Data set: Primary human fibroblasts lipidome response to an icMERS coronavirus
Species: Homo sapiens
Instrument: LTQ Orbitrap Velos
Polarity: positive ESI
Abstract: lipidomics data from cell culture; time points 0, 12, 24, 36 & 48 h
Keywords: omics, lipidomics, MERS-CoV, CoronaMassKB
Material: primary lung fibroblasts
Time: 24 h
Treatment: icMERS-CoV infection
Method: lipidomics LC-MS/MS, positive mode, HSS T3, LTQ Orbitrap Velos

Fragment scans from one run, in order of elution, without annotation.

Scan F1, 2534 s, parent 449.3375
221.280; 5 / 233.252; 5 / 291.325; 6 / 293.342; 4 / 295.290; 5 /
363.695; 5 / 375.337; 4 / 389.367; 11 / 391.319; 9 / 393.153; 10 /
404.333; 12 / 407.448; 7 / 413.654; 5 / 431.366; 100 / 432.388; 14 /
433.140; 6 / 440.667; 12

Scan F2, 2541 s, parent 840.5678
184.115; 8 / 311.312; 4 / 313.384; 6 / 446.360; 4 / 463.483; 4 /
485.395; 6 / 509.493; 7 / 511.344; 6 / 564.473; 13 / 584.467; 6 /
633.971; 15 / 653.739; 6 / 655.755; 51 / 689.523; 4 / 755.756; 19 /
759.660; 6 / 766.428; 9 / 781.130; 7 / 781.757; 37 / 782.780; 14 /
791.062; 6 / 803.819; 5 / 806.729; 13 / 808.710; 5 / 822.803; 100

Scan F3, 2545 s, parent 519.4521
363.348; 4 / 364.380; 9 / 365.425; 8 / 405.401; 13 / 406.409; 71 /
407.398; 100 / 447.437; 4 / 501.545; 15 / 503.575; 5

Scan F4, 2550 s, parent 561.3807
121.085; 6 / 148.944; 7 / 233.265; 6 / 251.309; 5 / 263.242; 5 /
277.072; 4 / 295.251; 4 / 319.221; 4 / 325.385; 8 / 339.406; 10 /
359.284; 5 / 376.246; 4 / 397.246; 6 / 421.103; 8 / 435.385; 6 /
441.403; 5 / 457.295; 9 / 461.315; 11 / 471.690; 5 / 473.678; 8 /
476.385; 12 / 477.106; 5 / 487.578; 6 / 500.269; 11 / 501.484; 13 /
503.351; 31 / 504.312; 6 / 513.545; 5 / 515.513; 5 / 525.458; 5 /
543.528; 100 / 544.563; 18 / 545.423; 6

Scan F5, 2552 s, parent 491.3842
356.858; 5 / 361.372; 10 / 371.358; 5 / 375.460; 10 / 379.422; 6 /
393.267; 7 / 403.450; 14 / 405.997; 16 / 406.952; 10 / 431.406; 32 /
433.450; 25 / 434.401; 11 / 435.347; 19 / 445.546; 8 / 452.988; 5 /
455.527; 18 / 463.451; 5 / 473.479; 100 / 474.469; 18 / 475.406; 5 /
482.777; 36 / 483.413; 6

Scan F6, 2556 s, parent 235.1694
118.058; 100 / 164.872; 5 / 175.002; 6 / 179.194; 14 / 191.228; 6 /
193.044; 19 / 207.141; 7 / 217.199; 22

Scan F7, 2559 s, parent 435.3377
99.110; 5 / 109.084; 7 / 123.111; 6 / 127.104; 16 / 128.163; 22 /
137.118; 5 / 141.023; 28 / 143.053; 11 / 165.119; 6 / 193.143; 6 /
275.105; 11 / 276.157; 17 / 277.163; 23 / 289.276; 9 / 291.226; 26 /
293.138; 6 / 294.248; 5 / 295.279; 18 / 308.233; 14 / 309.215; 11 /
321.086; 6 / 323.045; 20 / 324.261; 5 / 325.013; 7 / 351.052; 5 /
374.191; 6 / 375.330; 21 / 376.454; 17 / 379.276; 6 / 393.445; 13 /
398.836; 5 / 399.448; 9 / 417.400; 100 / 418.340; 14 / 426.512; 5 /
427.468; 6

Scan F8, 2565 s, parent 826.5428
184.125; 77 / 393.156; 8 / 452.027; 38 / 480.398; 6 / 486.442; 7 /
488.191; 12 / 492.854; 6 / 522.417; 11 / 638.591; 7 / 641.745; 19 /
645.322; 7 / 670.509; 10 / 683.675; 8 / 685.683; 6 / 686.289; 9 /
692.617; 7 / 697.438; 9 / 702.345; 6 / 707.251; 7 / 725.705; 7 /
731.174; 6 / 736.699; 13 / 739.628; 48 / 741.736; 100 / 744.261; 7 /
749.758; 6 / 750.758; 7 / 753.516; 7 / 756.017; 9 / 765.699; 8 /
766.566; 9 / 767.624; 16 / 790.677; 7 / 796.177; 13 / 808.618; 90 /
816.490; 7

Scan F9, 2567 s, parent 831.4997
282.980; 100 / 549.628; 30 / 571.517; 22 / 589.603; 7

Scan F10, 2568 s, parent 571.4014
150.052; 6 / 153.071; 5 / 204.928; 4 / 291.992; 4 / 319.254; 5 /
327.273; 10 / 334.414; 8 / 341.169; 4 / 370.452; 4 / 372.450; 11 /
377.668; 5 / 397.194; 11 / 421.290; 7 / 427.268; 6 / 436.886; 5 /
465.403; 5 / 485.539; 8 / 486.322; 11 / 487.897; 9 / 497.328; 8 /
508.721; 11 / 511.567; 16 / 513.312; 13 / 514.126; 6 / 525.538; 18 /
526.906; 5 / 527.675; 10 / 537.537; 7 / 541.334; 6 / 552.690; 13 /
553.595; 100 / 554.600; 73 / 562.386; 13 / 563.323; 48

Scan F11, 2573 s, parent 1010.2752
95.085; 10 / 109.100; 5 / 156.173; 4 / 233.226; 7 / 246.904; 4 /
251.237; 11 / 274.142; 4 / 340.004; 100 / 512.274; 4

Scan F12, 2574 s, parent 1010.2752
340.048; 11 / 636.315; 100 / 653.621; 6 / 654.378; 55 / 993.404; 6

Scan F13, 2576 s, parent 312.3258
69.048; 2 / 109.057; 5 / 125.947; 1 / 135.129; 2 / 137.144; 2 /
146.127; 1 / 165.195; 4 / 178.221; 3 / 184.153; 4 / 189.129; 4 /
196.119; 2 / 201.156; 2 / 202.110; 3 / 217.030; 2 / 222.202; 1 /
226.910; 4 / 239.122; 1 / 243.206; 3 / 252.120; 24 / 253.221; 8 /
254.046; 4 / 258.154; 1 / 267.247; 2 / 268.125; 1 / 269.217; 3 /
270.166; 8 / 271.260; 4 / 279.224; 1 / 283.251; 4 / 284.347; 6 /
284.994; 2 / 289.316; 2 / 294.164; 31 / 295.175; 12 / 312.327; 100

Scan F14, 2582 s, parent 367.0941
95.085; 100 / 97.101; 70 / 225.183; 64

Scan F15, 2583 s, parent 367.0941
105.082; 5 / 109.114; 6 / 136.987; 9 / 141.073; 4 / 149.171; 4 /
185.032; 5 / 205.217; 6 / 207.049; 5 / 233.092; 5 / 235.244; 5 /
241.295; 12 / 253.211; 5 / 254.995; 7 / 283.271; 15 / 307.248; 12 /
308.164; 6 / 309.081; 100 / 310.348; 14 / 311.354; 16 / 322.797; 6 /
325.216; 11 / 331.368; 36 / 337.169; 6 / 340.177; 44 / 350.322; 9

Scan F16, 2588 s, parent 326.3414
115.907; 7 / 117.064; 4 / 127.144; 9 / 130.113; 4 / 132.164; 8 /
141.165; 5 / 170.123; 5 / 175.058; 10 / 200.014; 12 / 201.174; 4 /
245.007; 5 / 251.068; 100 / 266.180; 25 / 267.174; 22 / 270.268; 6 /
280.333; 10 / 283.226; 7 / 284.345; 18 / 290.306; 5 / 291.342; 5 /
308.315; 55 / 309.317; 25

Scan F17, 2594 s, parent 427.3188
111.066; 5 / 129.123; 20 / 141.100; 6 / 142.971; 16 / 185.118; 10 /
189.178; 11 / 203.111; 7 / 217.154; 52 / 247.169; 6 / 269.310; 100 /
273.258; 4 / 287.249; 19 / 307.293; 57 / 315.266; 32 / 343.235; 8 /
367.265; 8 / 380.825; 5 / 383.440; 6 / 409.490; 54 / 410.438; 14 /
418.475; 10

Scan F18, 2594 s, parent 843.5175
120.966; 8 / 184.073; 31 / 195.003; 7 / 339.289; 25 / 385.273; 15 /
407.256; 10 / 425.267; 5 / 441.236; 8 / 459.248; 70 / 487.224; 10 /
505.232; 100

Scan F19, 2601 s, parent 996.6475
307.276; 8 / 479.305; 5 / 492.599; 44 / 493.287; 8 / 510.872; 6 /
575.697; 5 / 593.829; 13 / 622.526; 5 / 636.596; 7 / 638.618; 9 /
641.458; 7 / 654.727; 10 / 712.374; 15 / 717.368; 5 / 733.549; 6 /
747.567; 14 / 823.412; 11 / 834.742; 36 / 851.721; 11 / 877.581; 6 /
881.143; 10 / 893.292; 9 / 898.734; 6 / 909.249; 15 / 911.770; 38 /
912.582; 8 / 914.722; 13 / 932.481; 11 / 936.364; 17 / 938.646; 13 /
939.704; 5 / 952.473; 17 / 961.595; 5 / 966.378; 16 / 978.745; 100 /
979.651; 34

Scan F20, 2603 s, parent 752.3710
184.022; 25 / 185.068; 18 / 227.197; 4 / 344.971; 5 / 362.296; 5 /
390.369; 7 / 392.374; 8 / 455.510; 5 / 470.760; 6 / 561.909; 7 /
569.575; 5 / 611.562; 10 / 614.437; 5 / 618.992; 7 / 628.671; 10 /
650.677; 10 / 651.654; 16 / 653.658; 6 / 655.029; 7 / 665.502; 100 /
667.144; 13 / 667.945; 6 / 675.925; 8 / 678.759; 10 / 692.737; 14 /
693.402; 6 / 717.565; 5 / 727.077; 6 / 734.331; 15 / 735.532; 13

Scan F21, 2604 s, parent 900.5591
303.291; 9 / 427.188; 17 / 456.278; 33 / 464.523; 27 / 492.324; 9 /
547.324; 11 / 565.024; 19 / 623.476; 22 / 624.627; 15 / 646.492; 9 /
665.634; 14 / 677.619; 14 / 698.951; 18 / 706.792; 15 / 715.811; 22 /
723.346; 13 / 752.793; 11 / 770.633; 13 / 782.237; 14 / 782.954; 18 /
785.635; 14 / 815.641; 97 / 816.608; 11 / 839.619; 21 / 840.651; 8 /
841.723; 39 / 842.658; 100 / 843.976; 18 / 855.955; 9 / 857.009; 25 /
865.236; 19 / 876.832; 13 / 882.952; 34 / 884.000; 14 / 891.863; 46 /
898.572; 17

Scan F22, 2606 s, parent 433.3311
85.053; 43 / 99.033; 18 / 127.052; 67 / 141.076; 73 / 148.969; 10 /
275.094; 81 / 289.126; 100 / 293.163; 21 / 307.241; 22

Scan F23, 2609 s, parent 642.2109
207.167; 6 / 223.043; 19 / 342.711; 4 / 355.140; 65 / 371.206; 99 /
429.138; 8 / 445.219; 50 / 455.440; 7 / 458.351; 5 / 495.975; 7 /
513.909; 7 / 524.548; 7 / 525.523; 9 / 529.496; 5 / 557.024; 22 /
561.554; 7 / 570.496; 12 / 582.511; 25 / 586.563; 4 / 591.188; 6 /
592.409; 16 / 593.277; 100 / 594.544; 4 / 598.236; 6 / 599.058; 8 /
607.272; 43 / 620.905; 5 / 623.549; 16 / 624.599; 15 / 625.598; 32

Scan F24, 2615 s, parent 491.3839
118.033; 4 / 225.267; 7 / 304.177; 5 / 379.365; 7 / 401.934; 4 /
403.432; 5 / 413.332; 6 / 417.484; 6 / 431.513; 14 / 432.775; 10 /
445.484; 6 / 446.441; 10 / 449.302; 4 / 455.354; 5 / 473.467; 100 /
474.457; 19 / 482.552; 6

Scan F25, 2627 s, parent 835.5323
185.092; 6 / 237.179; 4 / 299.367; 5 / 371.198; 10 / 426.460; 5 /
479.298; 11 / 497.337; 6 / 503.357; 4 / 575.741; 13 / 580.137; 5 /
650.605; 35 / 653.746; 5 / 689.444; 6 / 704.581; 8 / 748.691; 66 /
749.951; 7 / 750.734; 7 / 755.082; 4 / 775.642; 13 / 776.732; 100 /
777.563; 8 / 790.733; 5 / 793.602; 5 / 805.945; 4 / 814.734; 6 /
817.747; 27 / 827.643; 14

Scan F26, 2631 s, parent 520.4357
209.183; 7 / 237.219; 4 / 309.338; 5 / 321.361; 5 / 336.273; 5 /
432.952; 5 / 435.102; 12 / 436.360; 4 / 438.379; 5 / 443.534; 6 /
446.504; 4 / 460.369; 9 / 462.823; 11 / 464.376; 11 / 475.368; 6 /
478.395; 10 / 485.364; 9 / 488.454; 5 / 491.908; 14 / 502.493; 68 /
503.422; 100 / 504.227; 6 / 511.922; 10 / 512.613; 5

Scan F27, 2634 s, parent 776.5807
183.997; 100 / 591.703; 22 / 689.560; 7 / 758.710; 28 / 759.726; 7

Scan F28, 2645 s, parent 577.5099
121.048; 14 / 135.013; 15 / 136.155; 6 / 149.144; 10 / 187.167; 7 /
205.104; 9 / 213.112; 8 / 237.159; 25 / 238.192; 44 / 239.208; 18 /
248.280; 8 / 265.252; 33 / 266.284; 51 / 267.313; 12 / 294.290; 9 /
313.271; 7 / 322.286; 6 / 406.656; 15 / 447.470; 7 / 475.738; 6 /
485.515; 6 / 489.537; 9 / 502.921; 8 / 503.579; 21 / 507.558; 7 /
516.848; 7 / 517.545; 26 / 519.558; 39 / 520.550; 9 / 542.511; 6 /
545.584; 7 / 558.475; 10 / 559.465; 100 / 560.451; 32 / 561.253; 10 /
569.158; 67

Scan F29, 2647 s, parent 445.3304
83.096; 5 / 85.088; 9 / 139.065; 53 / 141.095; 25 / 167.153; 4 /
287.120; 12 / 288.294; 4 / 289.138; 29 / 305.247; 9 / 307.187; 81 /
371.397; 7 / 387.322; 5 / 403.243; 5 / 426.822; 7 / 427.467; 28 /
428.369; 16 / 429.100; 100 / 437.091; 11

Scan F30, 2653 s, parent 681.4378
244.177; 23 / 309.350; 10 / 312.353; 13 / 348.308; 16 / 365.330; 10 /
383.440; 15 / 398.139; 12 / 411.505; 10 / 441.471; 17 / 447.431; 13 /
455.277; 14 / 457.372; 10 / 511.559; 11 / 519.834; 22 / 523.406; 14 /
525.300; 24 / 538.924; 15 / 558.732; 31 / 561.597; 24 / 567.396; 15 /
568.198; 23 / 595.255; 16 / 605.685; 12 / 607.898; 15 / 611.374; 14 /
617.632; 9 / 621.696; 43 / 622.468; 27 / 623.674; 62 / 624.560; 14 /
631.760; 14 / 639.500; 29 / 647.691; 9 / 663.666; 100 / 664.625; 57 /
673.515; 31

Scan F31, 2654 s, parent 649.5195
143.088; 7 / 169.137; 21 / 173.093; 12 / 181.079; 15 / 183.117; 26 /
184.196; 11 / 185.089; 16 / 191.162; 10 / 193.220; 11 / 195.140; 11 /
199.152; 18 / 201.093; 15 / 209.041; 17 / 220.875; 10 / 223.203; 18 /
239.144; 11 / 253.177; 10 / 265.186; 30 / 269.273; 11 / 285.303; 7 /
293.277; 12 / 311.256; 7 / 321.372; 15 / 339.266; 100 / 367.390; 32 /
377.290; 8 / 393.436; 7 / 517.465; 7 / 564.857; 7 / 589.607; 16 /
591.503; 8 / 593.598; 19 / 603.683; 10 / 607.452; 8 / 631.654; 39 /
640.737; 13

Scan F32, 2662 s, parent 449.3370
85.080; 5 / 109.059; 7 / 123.103; 8 / 137.130; 4 / 151.131; 9 /
165.184; 6 / 217.263; 5 / 221.204; 6 / 267.247; 6 / 271.227; 5 /
290.209; 5 / 295.304; 4 / 307.186; 5 / 308.261; 4 / 309.257; 7 /
333.289; 7 / 349.402; 4 / 363.964; 6 / 365.222; 5 / 383.446; 9 /
389.409; 8 / 391.096; 11 / 403.440; 7 / 407.475; 9 / 413.305; 10 /
418.808; 5 / 431.446; 100 / 432.413; 17 / 433.255; 7

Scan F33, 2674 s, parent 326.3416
141.185; 12 / 151.181; 9 / 158.912; 6 / 174.993; 16 / 191.228; 7 /
199.963; 5 / 215.117; 5 / 222.122; 8 / 223.109; 5 / 240.160; 6 /
248.191; 7 / 251.021; 100 / 253.302; 8 / 266.048; 21 / 267.276; 24 /
269.078; 5 / 277.297; 5 / 280.266; 7 / 281.201; 10 / 282.002; 8 /
284.257; 18 / 285.104; 5 / 291.231; 12 / 298.220; 9 / 309.379; 23 /
318.310; 13

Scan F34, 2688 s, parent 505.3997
193.168; 9 / 231.278; 5 / 233.292; 6 / 273.133; 4 / 283.257; 4 /
285.228; 4 / 318.260; 5 / 351.433; 5 / 364.438; 5 / 375.355; 7 /
394.084; 4 / 407.372; 7 / 421.412; 5 / 423.102; 4 / 431.419; 7 /
445.471; 13 / 449.496; 9 / 450.505; 6 / 453.347; 5 / 478.010; 4 /
487.425; 100 / 488.511; 20 / 497.234; 7

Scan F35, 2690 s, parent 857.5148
283.005; 100 / 575.681; 42 / 597.585; 73 / 615.645; 9

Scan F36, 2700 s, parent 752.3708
173.083; 7 / 184.058; 71 / 185.074; 7 / 227.242; 14 / 392.327; 15 /
411.328; 7 / 470.342; 6 / 496.546; 6 / 513.746; 6 / 517.383; 7 /
556.707; 6 / 577.691; 8 / 583.745; 11 / 610.726; 8 / 611.599; 14 /
627.633; 9 / 628.722; 30 / 632.821; 7 / 633.519; 13 / 664.046; 9 /
665.600; 100 / 671.813; 8 / 689.847; 8 / 691.586; 14 / 693.620; 29 /
694.669; 14 / 695.996; 14 / 698.040; 16 / 698.651; 7 / 703.814; 16 /
709.208; 9 / 717.346; 10 / 721.790; 12 / 734.024; 31 / 734.742; 30 /
735.647; 25

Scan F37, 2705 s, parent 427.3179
110.994; 6 / 128.993; 23 / 185.133; 14 / 217.118; 14 / 221.129; 7 /
259.150; 10 / 269.118; 100 / 287.173; 28 / 297.259; 8 / 301.301; 6 /
315.334; 41 / 324.346; 11 / 339.243; 6 / 342.172; 4 / 343.153; 5 /
353.416; 10 / 367.298; 8 / 369.278; 8 / 371.329; 11 / 381.371; 7 /
385.304; 6 / 391.304; 8 / 395.306; 7 / 408.740; 10 / 409.445; 56 /
410.459; 7

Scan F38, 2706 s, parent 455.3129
140.107; 10 / 175.126; 9 / 195.250; 11 / 209.153; 6 / 227.122; 9 /
233.269; 5 / 265.262; 6 / 269.104; 7 / 302.869; 7 / 314.245; 5 /
315.231; 13 / 325.345; 7 / 327.088; 5 / 329.284; 24 / 335.360; 10 /
337.392; 9 / 338.203; 4 / 341.398; 5 / 362.398; 5 / 369.940; 5 /
371.146; 27 / 378.344; 10 / 381.228; 6 / 385.320; 6 / 395.321; 11 /
399.463; 10 / 405.712; 6 / 413.343; 10 / 420.377; 11 / 436.713; 7 /
437.436; 100 / 438.456; 74 / 439.324; 11 / 446.870; 10 / 447.537; 12

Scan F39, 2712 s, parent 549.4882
237.261; 8 / 239.168; 5 / 313.248; 5 / 341.386; 58 / 437.353; 12 /
493.336; 100 / 494.375; 8 / 531.451; 10 / 541.087; 8

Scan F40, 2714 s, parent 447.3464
83.046; 4 / 85.065; 20 / 99.127; 8 / 141.053; 45 / 148.959; 6 /
166.971; 7 / 289.193; 29 / 307.203; 100
